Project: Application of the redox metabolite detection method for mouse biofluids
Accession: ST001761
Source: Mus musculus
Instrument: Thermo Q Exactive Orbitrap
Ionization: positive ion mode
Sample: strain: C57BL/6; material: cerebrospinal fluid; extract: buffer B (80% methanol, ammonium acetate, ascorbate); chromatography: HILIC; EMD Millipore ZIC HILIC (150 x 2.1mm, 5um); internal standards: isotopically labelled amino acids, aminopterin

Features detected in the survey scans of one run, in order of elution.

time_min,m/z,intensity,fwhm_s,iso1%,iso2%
9.93,208.191,2.0e4,15,-,-
9.93,236.113,1.9e4,11,-,-
9.93,153.127,1.7e4,9,-,-
9.96,173.021,7.6e4,13,-,-
9.96,98.984,6.9e4,41,-,-
9.96,216.985,4.7e4,13,-,-
9.96,222.113,3.1e4,45,-,-
9.96,98.096,2.5e4,22,-,-
9.96,404.235,2.3e4,20,-,-
9.96,156.102,1.8e4,26,-,-
9.98,195.003,4.4e4,15,-,-
9.98,473.189,4.3e4,15,-,-
9.98,237.169,3.0e4,60,-,-
9.98,195.974,2.8e4,19,-,-
9.98,287.221,2.7e4,28,-,-
9.98,686.199,2.5e4,9,-,-
9.98,317.149,2.4e4,30,-,-
10.01,82.014,7.1e4,416,-,-
10.01,193.008,7.0e4,14,-,-
10.01,100.024,5.6e4,202,-,-
10.01,236.998,4.7e4,14,-,-
10.01,233.174,3.3e4,57,-,-
10.01,305.268,2.9e4,16,-,-
10.01,162.099,2.8e4,10,-,-
10.01,224.103,2.6e4,10,-,-
10.01,277.179,2.5e4,58,-,-
10.01,193.122,2.3e4,44,-,-
10.01,180.159,2.1e4,20,-,-
10.01,143.048,1.8e4,16,-,-
10.04,125.107,4.7e4,206,-,-
10.04,75.093,4.4e4,106,-,-
10.04,211.169,3.3e4,26,-,-
10.04,476.321,3.1e4,101,-,-
10.04,285.093,2.6e4,9,-,-
10.04,289.273,2.3e4,11,-,-
10.04,268.190,2.2e4,10,-,-
10.04,198.001,1.9e4,10,-,-
10.08,148.060,9.5e4,29,-,-
10.08,263.111,7.0e4,17,-,-
10.08,223.119,6.3e4,17,-,-
10.08,120.065,6.0e4,21,-,-
10.08,245.113,2.0e4,11,-,-
10.12,237.996,8.2e4,15,-,-
10.12,188.053,4.5e4,25,-,-
10.12,232.017,3.7e4,24,-,-
10.12,221.998,3.4e4,12,-,-
10.12,168.123,3.0e4,53,-,-
10.12,250.015,2.6e4,17,-,-
10.12,308.279,2.5e4,43,-,-
10.12,182.024,1.7e4,9,-,-
10.15,298.101,1.0e5,13,-,-
10.15,114.066,8.0e4,22,-,-
10.15,320.082,4.1e4,9,-,-
10.15,357.282,3.9e4,11,-,-
10.15,113.060,3.9e4,142,-,-
10.15,166.065,3.6e4,49,-,-
10.15,274.910,2.8e4,20,-,-
10.15,220.182,2.2e4,20,-,-
10.15,170.118,2.1e4,15,-,-
10.15,122.060,2.0e4,9,-,-
10.19,136.950,7.6e4,53,-,-
10.19,158.118,3.2e4,28,-,-
10.19,360.977,2.7e4,18,-,-
10.19,314.008,2.0e4,9,-,-
10.23,234.917,5.7e4,44,-,-
10.23,122.006,5.0e4,69,-,-
10.23,151.112,3.8e4,196,-,-
10.23,127.087,3.4e4,64,-,-
10.23,268.893,3.0e4,53,-,-
10.23,106.086,2.9e4,20,-,-
10.23,220.919,2.9e4,22,-,-
10.23,304.899,2.3e4,9,-,-
10.23,188.129,2.0e4,9,-,-
10.26,186.944,9.8e4,44,-,-
10.26,144.927,9.7e4,68,-,-
10.26,126.103,7.4e4,33,-,-
10.26,226.936,4.0e4,32,-,-
10.26,685.202,2.4e4,11,-,-
10.26,126.055,2.3e4,9,-,-
10.26,137.984,2.3e4,20,-,-
10.26,211.180,1.7e4,9,-,-
10.30,365.105,9.7e4,30,-,-
10.30,162.929,7.1e4,54,-,-
10.30,120.972,5.4e4,61,-,-
10.30,191.066,5.1e4,22,-,-
10.30,316.188,2.7e4,20,-,-
10.30,322.909,2.4e4,11,-,-
10.30,614.482,2.4e4,28,-,-
10.30,220.133,1.9e4,11,-,-
10.30,109.101,1.8e4,13,-,-
10.33,213.048,8.1e4,24,-,-
10.33,154.134,3.7e4,83,-,-
10.33,138.091,3.0e4,74,-,-
10.33,197.008,2.6e4,68,-,-
10.33,129.066,1.8e4,15,-,-
10.37,236.124,3.2e4,20,-,-
10.37,256.175,2.5e4,9,-,-
10.41,169.122,4.0e4,15,-,-
10.41,149.060,3.2e4,39,-,-
10.44,364.121,3.4e4,11,-,-
